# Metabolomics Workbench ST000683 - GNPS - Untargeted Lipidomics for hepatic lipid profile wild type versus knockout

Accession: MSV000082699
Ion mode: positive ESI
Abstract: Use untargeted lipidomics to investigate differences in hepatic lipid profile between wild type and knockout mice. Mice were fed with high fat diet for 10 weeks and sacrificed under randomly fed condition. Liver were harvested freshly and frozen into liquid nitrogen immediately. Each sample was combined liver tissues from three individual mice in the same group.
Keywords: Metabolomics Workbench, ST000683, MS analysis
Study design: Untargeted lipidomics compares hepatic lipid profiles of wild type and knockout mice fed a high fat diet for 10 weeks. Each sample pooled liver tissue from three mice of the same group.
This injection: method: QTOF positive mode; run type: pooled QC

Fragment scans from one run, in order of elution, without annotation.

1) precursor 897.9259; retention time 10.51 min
88.113 [750], 89.115 [225], 287.235 [281], 553.512 [248], 575.506 [650], 576.498 [506], 577.518 [380], 578.508 [254], 597.492 [221], 598.498 [313], 599.499 [993], 600.502 [999], 601.516 [857], 602.508 [269], 624.508 [583], 625.511 [509], 810.598 [257], 880.746 [945], 880.799 [447], 881.775 [268], 883.779 [358], 897.915 [519]

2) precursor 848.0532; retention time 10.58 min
265.246 [42], 548.459 [51], 549.484 [687], 550.483 [46], 551.504 [426], 552.524 [56], 565.507 [85], 573.484 [47], 574.482 [118], 575.505 [999], 575.540 [56], 576.515 [147], 577.502 [125], 577.524 [240], 601.498 [39], 602.534 [82], 603.531 [124], 603.547 [83], 609.259 [39], 830.732 [68], 831.736 [103]

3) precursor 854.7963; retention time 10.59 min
184.075 [9], 524.484 [14], 551.492 [29], 552.503 [63], 553.512 [107], 554.514 [123], 555.513 [73], 578.521 [45], 579.523 [129], 580.526 [260], 581.532 [173], 582.539 [9], 609.557 [9], 854.797 [999]

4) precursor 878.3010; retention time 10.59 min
575.504 [66], 576.508 [165], 577.518 [592], 578.522 [999], 579.525 [586], 580.538 [144], 581.541 [92], 603.536 [336], 604.538 [795], 605.541 [506], 861.784 [66]

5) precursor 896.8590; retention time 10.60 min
262.253 [50], 264.270 [788], 368.392 [39], 392.387 [86], 575.491 [69], 597.492 [45], 599.499 [130], 601.515 [73], 612.604 [120], 614.625 [999], 879.721 [65], 879.767 [37], 893.871 [39], 894.020 [37]

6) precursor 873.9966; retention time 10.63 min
263.233 [35], 573.486 [84], 574.487 [102], 574.589 [34], 575.501 [999], 576.504 [502], 577.515 [711], 578.528 [106], 591.534 [74], 599.483 [49], 599.506 [131], 600.505 [378], 601.515 [722], 602.527 [121], 603.530 [94], 603.551 [31], 786.573 [33], 856.740 [203], 856.829 [40], 857.714 [31], 857.773 [77], 870.964 [49]

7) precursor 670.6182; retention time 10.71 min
147.117 [40], 162.136 [52], 248.242 [34], 259.230 [33], 369.352 [110], 370.356 [646], 371.357 [999], 372.362 [719], 373.362 [279], 670.627 [903]

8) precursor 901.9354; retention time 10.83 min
265.258 [33], 339.296 [45], 577.526 [53], 578.523 [52], 599.517 [37], 600.493 [96], 600.526 [51], 601.515 [454], 602.522 [999], 602.626 [95], 603.535 [619], 604.537 [454], 604.569 [58], 605.550 [63], 606.546 [52], 627.518 [42], 628.521 [62], 628.543 [50], 884.769 [146], 884.868 [94], 884.906 [34], 885.785 [38]

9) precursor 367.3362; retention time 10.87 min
88.113 [999], 89.116 [348], 322.310 [48], 367.336 [261]

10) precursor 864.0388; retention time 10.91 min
563.538 [487], 564.542 [974], 565.542 [58], 566.565 [39], 577.520 [116], 578.524 [206], 589.555 [409], 590.559 [999], 591.557 [67], 604.542 [58], 846.799 [221]

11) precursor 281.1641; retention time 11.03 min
121.030 [41], 122.032 [32], 149.023 [461], 150.027 [619], 151.028 [999], 205.087 [40], 206.092 [57], 207.091 [131], 281.166 [177]

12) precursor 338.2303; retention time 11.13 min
59.062 [999], 60.057 [32], 60.064 [178], 60.082 [247], 88.109 [58], 109.103 [32], 149.019 [76], 158.999 [78], 194.090 [43], 205.083 [171], 212.142 [60], 223.205 [62], 255.141 [33], 255.153 [128], 256.265 [91], 277.964 [35], 279.161 [35], 296.157 [89], 303.151 [54], 303.292 [36], 321.258 [74], 321.317 [186]

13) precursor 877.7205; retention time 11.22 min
576.508 [49], 577.515 [442], 578.521 [999], 579.520 [34], 580.534 [43], 603.534 [279], 604.536 [668], 860.765 [30]

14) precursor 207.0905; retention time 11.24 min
65.924 [54], 80.948 [152], 105.031 [85], 121.976 [130], 123.087 [157], 124.077 [52], 124.938 [259], 147.083 [43], 148.114 [167], 149.026 [43], 150.023 [94], 151.026 [179], 151.037 [48], 162.986 [45], 165.105 [126], 165.133 [61], 165.966 [999], 172.104 [62], 188.989 [65], 189.077 [135], 189.157 [65], 207.091 [119]

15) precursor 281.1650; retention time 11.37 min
121.028 [49], 122.032 [41], 123.032 [34], 149.022 [585], 150.026 [691], 151.028 [999], 205.087 [35], 206.089 [64], 207.090 [162], 281.166 [209]

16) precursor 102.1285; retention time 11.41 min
57.072 [20], 58.067 [121], 60.047 [514], 60.083 [329], 72.082 [19], 74.098 [94], 102.127 [999]

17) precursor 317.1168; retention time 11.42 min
60.050 [12], 88.113 [31], 89.118 [19], 102.093 [15], 107.969 [26], 234.120 [23], 238.872 [31], 256.963 [63], 282.256 [85], 317.115 [999]

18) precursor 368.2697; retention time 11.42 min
88.113 [999], 89.116 [454], 90.121 [85], 250.060 [35], 323.322 [55]

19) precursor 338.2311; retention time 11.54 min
59.063 [660], 60.059 [26], 60.067 [93], 60.082 [212], 69.071 [23], 88.112 [37], 149.022 [125], 195.080 [31], 195.164 [31], 209.123 [41], 256.267 [45], 256.962 [27], 280.090 [85], 303.305 [49], 321.198 [20], 321.311 [20], 338.226 [999]

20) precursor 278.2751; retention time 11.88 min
98.976 [57], 121.028 [35], 149.023 [999], 158.012 [128], 205.086 [183]

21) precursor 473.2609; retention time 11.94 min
59.062 [127], 88.113 [35], 301.141 [48], 413.267 [688], 415.270 [26], 473.265 [999]

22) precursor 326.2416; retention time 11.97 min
88.113 [779], 89.115 [91], 102.128 [64], 142.086 [84], 155.031 [97], 173.035 [69], 174.992 [69], 182.063 [70], 183.098 [68], 205.986 [96], 223.980 [84], 225.108 [56], 225.157 [73], 229.108 [242], 243.174 [70], 265.955 [164], 265.996 [152], 280.124 [56], 285.167 [906], 309.203 [92], 309.226 [520], 326.245 [999]

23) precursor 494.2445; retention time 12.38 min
88.111 [21], 102.128 [476], 103.131 [229], 104.134 [26], 167.993 [62], 219.077 [19], 277.213 [36], 293.197 [68], 295.225 [51], 309.246 [31], 325.218 [52], 407.235 [25], 476.226 [622], 494.241 [999]

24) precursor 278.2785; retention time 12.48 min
98.975 [44], 121.028 [35], 149.023 [999], 158.012 [97], 205.085 [186]
